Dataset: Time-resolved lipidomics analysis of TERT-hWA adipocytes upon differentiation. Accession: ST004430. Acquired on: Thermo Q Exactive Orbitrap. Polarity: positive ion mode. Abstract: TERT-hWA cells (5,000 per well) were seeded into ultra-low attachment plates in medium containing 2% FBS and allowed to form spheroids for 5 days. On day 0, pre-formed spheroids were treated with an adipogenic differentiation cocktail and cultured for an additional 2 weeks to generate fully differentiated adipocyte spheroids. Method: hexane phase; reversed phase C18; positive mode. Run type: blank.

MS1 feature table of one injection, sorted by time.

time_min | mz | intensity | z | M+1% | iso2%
12.73 | 283.151 | 3.8e4 | - | - | -
12.73 | 563.371 | 2.7e4 | - | - | -
12.77 | 488.504 | 6.9e4 | - | - | -
12.82 | 775.530 | 1.3e5 | 1 | 54 | -
12.82 | 295.212 | 4.5e4 | - | - | -
12.82 | 450.358 | 4.5e4 | - | - | -
12.86 | 576.498 | 1.1e5 | - | - | -
12.86 | 436.871 | 8.2e4 | - | - | -
12.86 | 346.010 | 6.6e4 | - | - | -
12.86 | 299.258 | 6.5e4 | - | - | -
12.86 | 460.306 | 5.3e4 | - | - | -
12.86 | 258.207 | 5.3e4 | - | - | -
12.86 | 400.903 | 5.0e4 | - | - | -
12.86 | 507.860 | 4.8e4 | - | - | -
12.86 | 276.217 | 4.3e4 | - | - | -
12.86 | 283.175 | 4.3e4 | - | - | -
12.86 | 286.201 | 4.0e4 | - | - | -
12.86 | 326.342 | 4.0e4 | - | - | -
12.86 | 259.205 | 3.5e4 | - | - | -
12.91 | 1078.974 | 1.9e5 | 1 | 66 | -
12.91 | 576.488 | 1.5e5 | - | - | -
12.91 | 614.819 | 1.4e5 | - | - | -
12.91 | 750.560 | 1.4e5 | - | - | -
12.91 | 647.410 | 1.3e5 | - | - | -
12.91 | 1083.928 | 1.2e5 | 1 | 77 | -
12.91 | 641.838 | 1.1e5 | - | - | -
12.91 | 470.812 | 1.0e5 | - | - | -
12.91 | 536.804 | 1.0e5 | - | - | -
12.91 | 264.929 | 9.6e4 | - | - | -
12.91 | 332.916 | 7.6e4 | - | - | -
12.91 | 376.060 | 6.9e4 | - | - | -
12.91 | 495.834 | 6.7e4 | - | - | -
12.91 | 674.775 | 6.6e4 | - | - | -
12.91 | 896.798 | 6.5e4 | - | - | -
12.91 | 377.327 | 5.9e4 | - | - | -
12.91 | 740.765 | 5.4e4 | - | - | -
12.91 | 278.132 | 4.9e4 | - | - | -
12.91 | 368.265 | 4.7e4 | - | - | -
12.91 | 301.162 | 4.7e4 | - | - | -
12.91 | 274.165 | 3.6e4 | - | - | -
